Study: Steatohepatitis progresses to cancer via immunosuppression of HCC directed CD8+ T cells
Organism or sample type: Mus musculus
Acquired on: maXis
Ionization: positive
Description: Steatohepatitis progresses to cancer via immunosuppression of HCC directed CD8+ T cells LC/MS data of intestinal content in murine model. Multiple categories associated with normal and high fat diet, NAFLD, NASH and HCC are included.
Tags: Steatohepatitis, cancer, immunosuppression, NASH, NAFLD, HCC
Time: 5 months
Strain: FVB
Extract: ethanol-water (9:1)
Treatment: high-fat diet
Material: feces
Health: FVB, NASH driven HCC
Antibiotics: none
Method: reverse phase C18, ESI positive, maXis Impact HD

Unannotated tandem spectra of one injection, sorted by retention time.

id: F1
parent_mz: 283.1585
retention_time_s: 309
MZ: [167.0818,183.0843,206.1113,215.1187,224.1239,225.1281,232.1207,233.1281,242.1318,244.1652,251.1433,260.1495,263.1576,272.1546]
intensity: [17.8,12.4,21.0,93.9,100.0,11.1,25.6,65.1,29.9,11.3,17.8,18.4,14.3,28.6]

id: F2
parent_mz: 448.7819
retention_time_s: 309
MZ: [119.0864,131.0849,135.1146,355.2662,389.2632,411.2215,428.3252,429.2320,436.2620,437.2753,437.7714,446.2794,446.7783,447.2416]
intensity: [11.2,11.5,21.7,29.0,12.4,19.1,13.0,39.2,12.1,39.1,27.4,100.0,36.2,75.6]

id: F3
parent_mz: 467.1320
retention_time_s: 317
MZ: [274.0446,302.0421,317.0634,318.0672,355.2600,429.2292,437.2705,437.7738,446.2780,446.7809,447.2429,448.2517,457.7901,467.1322]
intensity: [12.0,34.1,100.0,13.1,14.3,22.5,27.2,13.6,98.6,41.3,57.7,15.3,15.8,70.4]

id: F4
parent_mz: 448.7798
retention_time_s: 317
MZ: [128.1174,159.1172,355.2591,410.2497,419.2602,428.2604,429.2324,430.2381,437.2751,437.7710,446.2315,446.2758,446.7809,447.2424]
intensity: [10.6,12.8,16.7,12.2,12.5,10.7,36.9,10.9,24.1,19.5,12.5,100.0,33.8,73.0]

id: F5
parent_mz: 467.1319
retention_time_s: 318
MZ: [274.0471,302.0386,317.0630,318.0708,429.2313,437.2745,437.7775,446.2769,446.7795,447.2422,447.2756,448.2405,457.7827,467.1304]
intensity: [14.5,26.1,79.1,11.9,19.5,42.1,23.3,100.0,40.1,59.5,18.4,15.7,12.9,78.1]

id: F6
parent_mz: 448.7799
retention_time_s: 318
MZ: [139.0503,337.2531,355.2690,405.2161,414.2946,428.2618,429.2293,437.2341,437.2747,437.7695,438.2639,446.2781,446.7838,447.2459]
intensity: [14.8,13.8,15.9,16.1,14.6,22.9,37.5,12.3,66.5,14.6,17.4,100.0,43.8,65.5]

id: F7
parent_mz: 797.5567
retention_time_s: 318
MZ: [183.1101,353.2462,354.2516,355.2582,369.2479,371.2576,372.2588,373.2675,374.2734,389.1928,389.2667,390.2691,391.2833,795.4068]
intensity: [7.7,32.8,17.4,16.6,7.1,100.0,32.2,18.1,6.7,7.2,27.4,8.4,23.4,8.2]

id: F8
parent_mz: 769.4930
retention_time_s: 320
MZ: [279.2295,280.2365,355.2592,373.2717,391.2800]
intensity: [100.0,21.8,9.1,11.4,7.8]

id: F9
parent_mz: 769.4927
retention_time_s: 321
MZ: [137.1300,279.2302,280.2322,355.2621,373.2713,391.2787]
intensity: [4.1,100.0,21.4,11.5,11.3,6.9]

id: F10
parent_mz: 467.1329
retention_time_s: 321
MZ: [126.0211,128.0854,133.0638,194.0437,274.0489,302.0398,317.0654,318.0624,392.2133,446.7846,447.2349,465.2424,465.2931,467.1330]
intensity: [9.7,6.0,7.6,8.7,12.0,43.6,100.0,16.0,7.5,10.5,10.0,12.1,7.2,62.2]

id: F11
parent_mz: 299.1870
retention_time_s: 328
MZ: [91.0540,110.0697,120.0550,128.0571,133.1008,151.1493,157.1057,162.0702,166.0865,191.0232,219.1884,259.1389,275.1181,299.1897]
intensity: [11.2,25.6,12.0,13.6,12.0,13.6,16.1,11.6,17.4,13.6,11.2,11.6,24.0,100.0]

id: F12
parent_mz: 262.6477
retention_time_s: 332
MZ: [107.0874,159.1184,169.0668,176.0789,197.0508,206.1125,215.1165,224.1221,229.0726,233.1287,242.1315,251.1394,253.8276,254.1446]
intensity: [26.8,20.5,24.1,17.2,15.4,21.1,76.5,100.0,19.6,41.0,74.1,42.8,19.9,26.5]

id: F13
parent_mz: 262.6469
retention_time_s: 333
MZ: [145.0968,170.0785,197.1057,203.0971,206.1149,215.1145,224.1228,233.1290,241.8161,242.1343,251.1399,253.8087,254.1384,261.1296]
intensity: [13.2,14.0,10.7,14.3,12.5,31.3,81.3,80.5,9.9,100.0,11.2,10.7,10.3,21.3]

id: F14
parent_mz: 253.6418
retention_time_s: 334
MZ: [133.0972,156.0924,170.0775,171.0751,189.0853,203.0951,206.1076,214.0758,214.1021,216.1200,218.1022,224.1204,233.1258,242.1342]
intensity: [30.8,19.9,30.1,46.6,19.9,20.5,58.9,21.2,25.3,21.2,21.9,100.0,32.9,80.1]

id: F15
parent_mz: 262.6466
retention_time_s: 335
MZ: [95.0844,130.0486,178.0812,206.1183,214.1129,215.1168,217.0790,224.1248,233.1275,242.1345,251.0978,251.1261,257.0849,261.1258]
intensity: [8.2,9.5,8.9,26.6,8.2,20.0,8.7,100.0,41.6,99.8,12.6,7.6,9.7,9.9]

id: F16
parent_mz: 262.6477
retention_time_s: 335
MZ: [144.0900,146.1039,160.0646,161.1289,174.0804,181.0481,206.1128,215.1239,224.1239,233.1271,242.1346,251.1375,254.1404,261.1311]
intensity: [14.1,13.2,11.7,11.7,13.8,14.4,25.8,14.4,74.2,56.4,100.0,32.4,18.9,21.0]

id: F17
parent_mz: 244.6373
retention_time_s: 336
MZ: [93.0694,131.0884,136.0477,163.0789,170.0782,187.1210,189.0828,194.1616,199.1449,206.1147,215.1178,224.1258,233.1274,242.1325]
intensity: [8.0,5.5,5.5,8.2,9.1,8.0,6.5,5.3,12.8,7.5,9.1,42.1,100.0,77.5]

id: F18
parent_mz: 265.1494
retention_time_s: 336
MZ: [145.1021,163.0749,183.0856,206.1088,215.1176,224.1247,233.1291,239.1789,241.1250,242.1338,243.1288,251.1420,254.1416,263.1477]
intensity: [10.8,10.2,11.5,22.8,27.2,31.0,51.6,10.8,12.0,100.0,14.7,12.2,43.8,16.1]

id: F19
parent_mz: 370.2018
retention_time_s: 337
MZ: [133.1009,159.1170,161.1311,185.1309,199.1458,213.1616,239.1788,245.1516,247.1679,261.1842,319.2430,337.2500,355.2615,356.2631]
intensity: [4.8,7.4,5.5,6.7,8.0,11.6,6.3,7.8,14.0,7.3,4.8,5.7,100.0,4.7]

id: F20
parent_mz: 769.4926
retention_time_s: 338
MZ: [147.1156,247.1665,255.2113,279.2276,280.2288,337.2501,355.2622,356.2640,373.2710,374.2748,375.2731,391.2818,407.2826]
intensity: [5.9,6.1,4.3,25.3,10.9,6.5,55.9,21.6,100.0,25.5,4.1,12.6,5.3]

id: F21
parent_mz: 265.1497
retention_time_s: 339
MZ: [145.8684,150.0627,177.0854,206.1122,213.0434,215.1203,224.1251,225.1231,232.1344,233.1285,236.1383,242.1345,254.1441,263.1483]
intensity: [11.1,12.9,15.9,15.3,10.2,11.4,100.0,14.4,16.5,58.1,10.2,53.9,76.7,13.8]

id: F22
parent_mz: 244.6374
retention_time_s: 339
MZ: [182.0953,196.0943,198.2219,214.0604,215.1148,218.1349,222.0428,224.1212,225.1306,233.1321,235.9153,241.1258,242.1352,243.1311]
intensity: [12.6,11.5,10.5,10.1,23.4,10.1,11.2,28.3,19.9,59.4,11.5,28.0,100.0,10.8]

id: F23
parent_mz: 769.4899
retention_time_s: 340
MZ: [109.0995,147.1171,213.0537,247.1651,279.2309,280.2381,337.2524,355.2610,356.2636,373.2728,374.2778,391.2823,392.2861,407.2810]
intensity: [10.1,8.5,6.1,7.8,35.6,11.4,8.4,95.9,14.8,100.0,36.7,14.9,6.9,6.3]

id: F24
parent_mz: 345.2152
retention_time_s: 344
MZ: [146.0599,162.0549,165.1685,172.0763,173.0701,180.1020,184.0745,185.0751,199.0871,206.0630,216.0713,285.1956,313.1006,345.2166]
intensity: [18.0,8.8,9.4,9.8,9.2,22.3,16.4,14.7,15.8,12.3,9.2,39.0,11.8,100.0]

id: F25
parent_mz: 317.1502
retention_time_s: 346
MZ: [96.0503,165.0407,180.1013,181.1065,185.1360,194.0719,206.0502,222.0427,224.0556,240.0528,242.0672,258.0683,286.2693,303.1670]
intensity: [5.9,6.1,100.0,24.8,9.1,6.9,12.2,15.7,10.0,19.4,15.2,17.8,8.9,28.9]

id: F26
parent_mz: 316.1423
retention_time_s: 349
MZ: [124.0717,161.0459,178.0560,180.1008,196.0662,204.0325,207.0302,222.0424,224.0564,240.0502,286.1483,289.1762,303.1704,305.1740]
intensity: [19.9,14.8,21.2,100.0,20.8,25.4,12.7,33.9,23.3,23.7,14.4,14.0,24.2,15.7]

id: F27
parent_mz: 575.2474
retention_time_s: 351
MZ: [105.0691,130.0491,131.0819,142.9452,145.0739,162.0154,164.0335,249.1848,433.1132,444.1938,533.2289,557.2382,557.3663,575.2485]
intensity: [7.4,100.0,7.6,9.3,5.9,8.6,8.3,6.1,7.6,10.4,6.4,22.7,6.4,44.9]

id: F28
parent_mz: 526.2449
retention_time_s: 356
MZ: [95.0874,123.1185,182.0556,191.1353,197.0795,198.0822,237.1107,303.1648,316.1537,342.1714,506.3280,508.2353,508.3300,526.2463]
intensity: [8.0,9.6,15.9,6.7,100.0,14.0,18.6,6.8,12.2,10.2,10.5,9.1,7.5,27.3]

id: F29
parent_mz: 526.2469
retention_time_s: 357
MZ: [161.1303,175.1078,197.0789,198.0862,237.1077,250.1070,263.1206,276.1229,330.1770,342.1762,506.3325,508.2357,524.3488,526.2474]
intensity: [4.8,5.2,100.0,14.5,6.7,5.6,11.5,6.0,5.1,4.7,10.2,5.4,5.8,56.8]

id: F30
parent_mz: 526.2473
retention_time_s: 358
MZ: [123.0818,133.1024,197.0798,198.0848,219.1002,221.0798,235.0995,237.1074,276.1310,342.1668,383.2198,401.2264,524.2686,526.2471]
intensity: [6.8,8.0,100.0,13.6,7.0,10.0,8.6,10.2,8.3,7.1,7.2,7.7,8.3,39.6]

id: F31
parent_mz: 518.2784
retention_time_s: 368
MZ: [133.1020,395.2236,413.2409,431.2448,449.2633,467.2639,468.2701,495.2619,496.2574,498.2838,499.2838,515.2458,515.2880,515.3420]
intensity: [12.5,15.5,23.5,45.1,20.8,22.2,12.9,100.0,24.2,14.2,14.2,13.1,12.5,15.7]

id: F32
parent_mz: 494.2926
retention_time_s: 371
MZ: [126.0217,135.1154,199.1443,208.0618,221.1592,278.1970,351.2625,369.2758,413.2621,459.3026,476.2869,478.3011,492.2732,494.2910]
intensity: [42.1,8.2,6.8,15.1,7.9,7.4,19.1,8.7,7.9,8.4,11.0,7.8,10.3,100.0]

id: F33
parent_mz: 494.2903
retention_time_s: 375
MZ: [126.0219,145.8275,173.1324,175.1091,175.1434,199.1490,351.2654,352.2670,441.3362,491.2890,492.2229,492.2639,492.3342,494.2883]
intensity: [50.1,12.0,12.8,12.5,15.3,17.1,32.2,13.5,13.8,15.6,15.3,13.3,12.8,100.0]

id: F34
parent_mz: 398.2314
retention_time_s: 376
MZ: [95.0875,114.0594,124.0838,135.1180,177.1651,187.1511,189.1597,208.9855,240.1418,259.2038,335.2049,383.3394,386.7969,398.2357]
intensity: [15.9,12.9,13.8,19.4,12.9,12.1,18.5,13.8,13.4,14.7,29.3,30.2,19.0,100.0]

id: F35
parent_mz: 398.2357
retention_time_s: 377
MZ: [98.9989,129.0712,145.0971,149.1325,163.1436,173.1303,179.1069,203.1889,224.0589,336.2081,339.2143,380.7121,383.3303,398.2350]
intensity: [12.9,15.0,15.3,20.6,19.2,15.7,37.6,15.0,14.6,19.9,13.6,12.9,32.8,100.0]

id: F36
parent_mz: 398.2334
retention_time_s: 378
MZ: [88.0393,109.0637,127.1106,149.1312,161.1345,210.9995,229.1970,259.2070,316.2253,335.2020,357.0934,369.1010,396.3035,398.2330]
intensity: [26.7,10.1,15.8,10.3,11.8,10.1,15.5,12.4,19.8,17.0,18.1,10.9,11.2,100.0]

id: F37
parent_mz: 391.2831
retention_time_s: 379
MZ: [109.1006,145.0995,147.1169,201.1634,309.2543,325.2538,355.2612,356.2617,357.2723,371.2617,373.2737,374.2791,375.2767,391.2887]
intensity: [16.3,15.6,19.5,25.3,56.2,15.6,100.0,21.2,16.8,22.9,98.3,17.3,14.4,74.0]

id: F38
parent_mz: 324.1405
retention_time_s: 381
MZ: [95.0823,115.0394,124.1212,128.0703,155.0318,184.0697,214.0380,246.1204,261.1335,265.1850,277.1468,290.1645,305.0595,324.1382]
intensity: [12.5,10.2,8.7,8.7,49.8,9.4,14.3,9.1,15.5,15.1,41.5,13.2,10.2,100.0]

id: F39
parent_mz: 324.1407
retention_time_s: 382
MZ: [99.0552,123.0568,123.1148,127.1102,155.0330,163.1368,168.0190,177.0981,219.1721,253.8950,254.8217,277.1339,306.1450,324.1426]
intensity: [7.4,9.1,9.8,8.8,9.8,9.1,8.4,11.2,7.4,8.4,8.4,15.9,9.8,100.0]

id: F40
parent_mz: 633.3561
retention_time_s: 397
MZ: [81.0724,105.0679,115.0512,122.0283,130.0866,144.1052,169.1017,186.1384,187.1523,274.1086,318.2963,536.2273,631.3598,633.3568]
intensity: [3.6,3.6,4.0,3.5,8.3,4.1,3.9,3.6,4.0,4.4,3.9,6.3,3.6,100.0]

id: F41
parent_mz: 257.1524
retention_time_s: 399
MZ: [95.0868,107.0843,144.0584,170.0811,171.0865,175.1496,178.0942,198.1040,216.1276,225.1317,231.0946,234.1350,243.1407,246.1496]
intensity: [9.9,20.4,11.0,14.1,14.9,10.2,19.3,17.8,26.8,100.0,12.5,67.5,20.4,54.6]

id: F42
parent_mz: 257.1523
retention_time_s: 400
MZ: [123.0135,151.0697,177.0844,197.1017,207.1211,216.1279,217.0733,225.1325,233.1292,234.1359,237.1427,243.1432,246.1461,255.1512]
intensity: [7.8,8.4,7.9,12.8,12.6,32.1,13.3,100.0,14.3,59.0,37.9,26.7,62.0,19.3]

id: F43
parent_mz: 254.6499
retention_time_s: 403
MZ: [100.0265,107.0830,123.0352,147.1130,149.0654,177.0901,182.1154,185.0450,217.0733,225.1326,234.1104,234.1371,243.1421,246.1451]
intensity: [9.0,10.0,8.3,11.4,9.5,11.4,9.5,9.0,11.6,100.0,9.5,59.1,17.3,25.9]

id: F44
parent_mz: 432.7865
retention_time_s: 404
MZ: [107.0864,163.1476,357.2780,358.2820,395.2202,403.2782,403.7704,412.2749,412.7711,413.2341,414.2354,421.2786,421.7697,431.2451]
intensity: [17.2,14.6,86.4,14.9,15.6,17.1,21.0,67.7,26.7,58.1,12.9,57.5,17.7,100.0]

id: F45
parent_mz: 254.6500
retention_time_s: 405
MZ: [131.0057,137.0559,164.1507,177.0765,197.1008,216.1222,225.1328,233.1380,233.2797,234.1362,243.1106,243.1420,245.7587,246.1455]
intensity: [11.6,11.6,11.6,11.3,10.0,10.3,68.9,19.1,12.5,100.0,9.7,33.9,10.3,32.9]

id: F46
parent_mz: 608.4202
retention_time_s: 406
MZ: [247.1686,261.1797,357.2765,358.2817,395.2182,413.2342,431.2444,432.2468,447.2378,449.2567,450.2555,467.2695,599.4290,608.4181]
intensity: [12.9,8.7,78.3,9.2,8.9,24.7,40.6,12.8,14.2,56.9,9.6,27.8,8.9,100.0]

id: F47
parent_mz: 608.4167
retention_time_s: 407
MZ: [135.1154,201.1663,340.2716,357.2775,358.2804,395.2267,411.2694,413.2363,431.2430,449.2581,450.2620,467.2711,605.3862,608.4218]
intensity: [10.2,10.8,12.5,91.9,47.0,15.1,15.3,20.9,36.0,39.8,15.3,14.9,11.5,100.0]

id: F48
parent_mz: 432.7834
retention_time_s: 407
MZ: [209.1501,215.1771,357.2785,358.2825,394.2674,403.2637,403.7685,412.2697,413.2338,414.2374,415.2441,421.2782,421.7749,431.2477]
intensity: [13.9,19.0,100.0,21.1,11.8,16.8,18.9,59.3,58.6,29.4,12.0,66.6,24.4,70.3]

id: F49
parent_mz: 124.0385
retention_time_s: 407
MZ: [80.0501,124.0386]
intensity: [14.9,100.0]

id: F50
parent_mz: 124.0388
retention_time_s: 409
MZ: [101.9486,124.0387]
intensity: [4.7,100.0]

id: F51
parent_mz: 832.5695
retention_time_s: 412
MZ: [268.2620,282.2750,299.2555,300.2605,337.2487,357.2799,358.2834,375.2883,401.3066,422.2590,437.1885,440.2757,441.2770,829.6091]
intensity: [4.7,4.7,52.4,5.2,5.8,34.4,6.9,8.1,5.0,7.7,17.7,100.0,19.3,6.1]

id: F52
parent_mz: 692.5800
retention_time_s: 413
MZ: [252.2705,282.2334,282.2772,283.2790,300.2881,301.2904]
intensity: [8.0,4.9,100.0,13.5,74.8,18.1]

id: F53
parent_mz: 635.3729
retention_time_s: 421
MZ: [159.1162,214.1682,276.0843,287.1082,395.2480,521.1569,536.2310,537.2340,538.2435,538.3284,573.3747,633.3564,633.4210,635.3751]
intensity: [7.4,6.9,6.7,6.7,6.5,7.5,10.7,7.5,6.2,6.0,7.2,12.2,8.2,100.0]

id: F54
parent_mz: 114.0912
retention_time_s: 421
MZ: [90.9472,114.0906]
intensity: [7.1,100.0]

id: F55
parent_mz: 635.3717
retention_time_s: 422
MZ: [219.1425,276.2004,282.2739,317.0661,329.1771,413.2739,500.1936,536.2365,537.2473,542.2474,586.4217,633.3448,633.4003,635.3722]
intensity: [13.7,14.3,15.3,39.4,13.0,14.0,17.3,18.6,14.0,16.3,16.9,14.3,23.8,100.0]

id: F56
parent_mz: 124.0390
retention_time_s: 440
MZ: [84.9604,124.0394]
intensity: [2.9,100.0]

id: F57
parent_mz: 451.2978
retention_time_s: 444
MZ: [109.1005,123.1173,155.0090,162.0221,179.0490,216.0608,282.2780,313.2708,314.2758,436.2812,451.2970]
intensity: [5.9,4.4,4.4,9.0,29.0,5.8,15.0,100.0,12.5,20.4,5.2]

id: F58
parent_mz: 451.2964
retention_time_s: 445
MZ: [179.0480,282.2762,313.2706,314.2765,436.2827]
intensity: [9.9,12.2,100.0,14.6,25.9]

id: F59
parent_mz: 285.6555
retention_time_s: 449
MZ: [90.9726,104.0984,137.1341,154.9430,175.1329,180.9609,184.0704,254.9902,256.1353,257.1421,267.2586,275.0996,276.8714,277.1485]
intensity: [46.1,41.0,47.4,34.6,35.9,35.9,94.9,47.4,75.6,39.7,69.2,61.5,56.4,100.0]

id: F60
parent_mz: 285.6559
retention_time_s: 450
MZ: [104.1052,113.0581,167.0400,210.9668,219.1050,228.9785,243.1401,258.0438,259.1433,265.1415,274.1310,277.1361,277.1640,279.2716]
intensity: [74.5,57.5,59.6,80.9,74.5,93.6,100.0,59.6,70.2,55.3,85.1,57.5,91.5,72.3]

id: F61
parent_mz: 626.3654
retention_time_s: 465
MZ: [155.0095,225.0115,234.9784,268.0515,286.0644,292.2970,389.7060,417.1514,417.2186,515.3229,611.3842,623.2960,623.4567,626.3670]
intensity: [16.2,11.3,8.8,9.7,53.1,44.3,9.0,8.8,8.3,8.5,10.2,16.6,8.8,100.0]

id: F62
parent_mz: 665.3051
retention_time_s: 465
MZ: [155.0095,229.0479,247.0545,337.2754,339.2872,340.2910,426.2027,493.2954,542.2648,542.8235,647.2881,662.4170,663.3762,665.3080]
intensity: [17.0,6.4,4.8,5.2,100.0,15.9,5.8,7.4,8.3,5.3,14.5,5.3,6.8,19.3]

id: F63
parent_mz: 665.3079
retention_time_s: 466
MZ: [133.1039,136.9989,173.0181,247.0540,309.0095,337.2694,339.2888,340.2887,401.0545,442.7599,476.2886,663.3941,665.2985]
intensity: [4.6,4.6,8.3,5.3,7.8,8.0,100.0,28.1,5.4,4.3,4.0,4.9,17.2]

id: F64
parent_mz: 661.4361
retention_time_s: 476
MZ: [155.0112,183.1470,229.0479,229.0954,229.1533,230.1535,339.2888,389.1767,661.4330]
intensity: [5.0,4.3,5.1,4.2,100.0,13.6,23.3,5.5,38.8]

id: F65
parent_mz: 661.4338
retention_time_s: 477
MZ: [229.1525,230.1533,339.2898,371.1732,389.1849,661.4349]
intensity: [100.0,5.6,20.7,5.2,6.7,30.0]

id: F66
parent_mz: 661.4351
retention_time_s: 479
MZ: [81.0705,105.0743,219.0770,229.1537,230.1566,337.2707,339.2862,371.1663,383.0506,389.1798,618.4889,647.2595,657.3698,661.4411]
intensity: [4.7,5.1,4.6,100.0,11.1,9.2,33.2,6.9,6.7,5.8,4.6,6.1,5.0,47.1]

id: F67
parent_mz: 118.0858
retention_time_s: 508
MZ: [100.9036,118.0847]
intensity: [12.2,100.0]

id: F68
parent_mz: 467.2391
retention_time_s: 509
MZ: [126.0215,133.1027,158.0760,166.0873,284.1575,294.3165,352.1754,357.2273,425.3060,431.2622,450.3313,464.2987,464.3660,467.2379]
intensity: [7.0,10.1,7.2,7.2,7.5,11.6,7.5,7.2,12.3,8.1,12.3,8.6,7.2,100.0]

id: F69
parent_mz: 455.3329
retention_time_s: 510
MZ: [85.0282,95.0914,113.1288,115.0356,162.0232,320.9259,363.2875,403.7838,411.3573,416.6980,432.0389,453.2763,453.3275,455.3320]
intensity: [3.7,1.9,2.0,10.1,2.2,2.6,6.8,2.5,2.4,2.9,2.4,2.1,4.0,100.0]

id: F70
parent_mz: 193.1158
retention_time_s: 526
MZ: [89.0606,125.0923,135.0435,136.0481,149.0107,152.9469,164.9742,193.1144]
intensity: [36.0,34.7,100.0,44.0,44.0,37.3,36.0,21.3]

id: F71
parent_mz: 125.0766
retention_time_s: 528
MZ: [84.0824,84.9602,123.0892,125.0747]
intensity: [23.1,37.4,20.9,100.0]

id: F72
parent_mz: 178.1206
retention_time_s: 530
MZ: [119.0494,178.1218]
intensity: [9.7,100.0]

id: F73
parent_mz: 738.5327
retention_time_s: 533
MZ: [126.0229,128.0166,319.2396,337.2515,338.2751,355.2572,462.2682,463.2788,480.2808,481.2839,498.2862,500.2715,621.2754,703.8243]
intensity: [41.2,18.4,40.4,61.6,16.7,51.4,58.3,19.2,100.0,39.2,46.1,16.3,16.3,16.3]

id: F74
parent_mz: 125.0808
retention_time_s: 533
MZ: [78.0371,84.9606,125.0819]
intensity: [22.5,52.2,100.0]

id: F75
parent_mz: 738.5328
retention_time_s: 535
MZ: [95.0718,126.0218,173.1337,182.1106,208.0611,337.2474,355.2589,462.2664,463.2783,480.2735,481.2781,498.2849,499.2989,536.2346]
intensity: [11.7,45.6,11.5,11.7,14.3,23.8,39.0,27.8,11.7,100.0,57.3,44.4,11.5,17.8]

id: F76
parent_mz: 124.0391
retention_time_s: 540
MZ: [123.0563,123.0989,124.0384,124.0864]
intensity: [9.4,8.2,100.0,39.1]

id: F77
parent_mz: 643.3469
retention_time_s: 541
MZ: [135.1202,199.0239,243.1397,307.2578,423.3226,465.3782,466.7276,467.3102,468.3120,469.3186,542.2580,640.4613,641.4045,643.3478]
intensity: [5.4,6.1,4.9,5.2,7.9,6.0,5.9,39.8,6.8,6.4,22.7,7.1,11.1,100.0]

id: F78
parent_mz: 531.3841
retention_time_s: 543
MZ: [81.0712,137.0972,168.8778,335.2562,337.2087,338.2094,352.2067,386.7642,398.7476,420.7994,429.2091,529.3245,529.3855,531.3811]
intensity: [9.6,6.7,8.6,7.1,11.5,13.2,7.1,10.0,7.3,7.1,6.9,12.1,7.9,100.0]

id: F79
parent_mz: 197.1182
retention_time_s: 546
MZ: [81.0682,93.0716,95.0878,109.1007,123.1322,127.1183,131.0018,137.1303,139.0852,149.0102,150.0130,161.1375,167.0217,197.1178]
intensity: [16.2,31.4,16.8,11.7,8.3,10.5,62.5,23.5,9.2,100.0,8.9,13.0,52.7,92.0]

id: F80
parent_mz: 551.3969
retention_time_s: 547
MZ: [197.1189,206.1230,243.1442,337.2016,338.2022,374.2571,374.7561,375.2601,375.7691,551.4009]
intensity: [5.7,5.7,4.3,18.3,7.3,100.0,36.7,11.9,5.2,15.7]

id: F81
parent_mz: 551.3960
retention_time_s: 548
MZ: [184.0708,197.1188,206.1265,243.1412,337.2047,338.2116,355.2124,374.2563,374.7567,375.2617,375.7582,551.4012]
intensity: [4.1,11.1,5.4,8.2,27.1,9.1,5.2,100.0,23.1,6.2,4.6,14.1]

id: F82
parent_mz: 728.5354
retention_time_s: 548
MZ: [337.2027,374.2559,374.7567,377.2643,378.2650,551.3992,551.8965]
intensity: [5.4,24.4,13.4,100.0,21.7,9.2,14.5]

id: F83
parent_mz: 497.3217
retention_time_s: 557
MZ: [98.9842,140.0645,143.0888,155.0079,173.0203,195.2052,197.0938,199.0853,229.0471,290.1554,462.2590,467.2315,480.2841,497.3282]
intensity: [26.3,11.2,9.3,100.0,47.3,8.8,8.8,9.3,43.6,9.3,8.8,9.3,19.2,77.4]

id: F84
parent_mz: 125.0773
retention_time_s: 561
MZ: [84.9593,102.9900,111.9969,120.9776,120.9964]
intensity: [86.7,68.9,100.0,40.0,55.6]

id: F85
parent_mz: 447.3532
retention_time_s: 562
MZ: [125.0985,126.9817,165.0532,180.1292,205.0573,207.2133,258.2272,259.1957,267.2159,313.1843,327.2066,387.0793,431.3982,447.3514]
intensity: [6.5,5.3,6.6,6.6,4.9,4.9,5.3,7.8,4.9,4.8,5.5,5.1,6.1,100.0]

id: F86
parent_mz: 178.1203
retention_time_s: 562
MZ: [91.0496,119.0493,149.0150,168.1003,178.1214]
intensity: [7.6,8.4,10.0,11.6,100.0]

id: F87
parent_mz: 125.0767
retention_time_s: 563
MZ: [78.0331,83.0577,84.9618,125.0777]
intensity: [50.5,16.8,23.2,100.0]

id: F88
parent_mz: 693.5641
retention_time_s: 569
MZ: [184.0773,264.2638,300.2471,353.2654,353.3031,365.2554,367.3187,376.2964,601.2306,614.4413,632.4227,675.3419,691.4189,693.5613]
intensity: [4.0,7.0,3.6,3.3,4.0,4.1,4.3,3.4,4.4,3.5,3.4,3.4,7.4,100.0]

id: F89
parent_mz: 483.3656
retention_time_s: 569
MZ: [205.1543,231.1424,312.2075,350.2568,389.2186,391.3326,436.0039,447.3866,450.3813,464.3041,480.3629,481.2941,481.3654,483.3647]
intensity: [2.7,4.5,2.8,3.2,2.9,3.2,2.7,3.0,2.7,3.2,5.0,3.7,41.5,100.0]

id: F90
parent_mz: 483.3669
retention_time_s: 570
MZ: [97.1024,115.0359,141.0416,225.0652,303.2327,313.2678,342.3135,350.2573,359.7540,437.2166,464.3198,481.2740,481.3639,483.3657]
intensity: [3.1,8.5,3.4,4.9,3.8,4.1,3.4,5.4,3.3,6.8,3.3,6.1,36.5,100.0]

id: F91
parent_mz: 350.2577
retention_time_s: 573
MZ: [95.0848,130.9932,149.0094,223.0419,231.0802,231.1446,256.2635,313.1993,313.2680,314.2039,331.2153,331.2783,332.2160,350.2583]
intensity: [10.4,10.8,17.9,12.4,6.8,23.3,8.1,23.3,22.0,10.4,61.1,12.5,10.8,100.0]
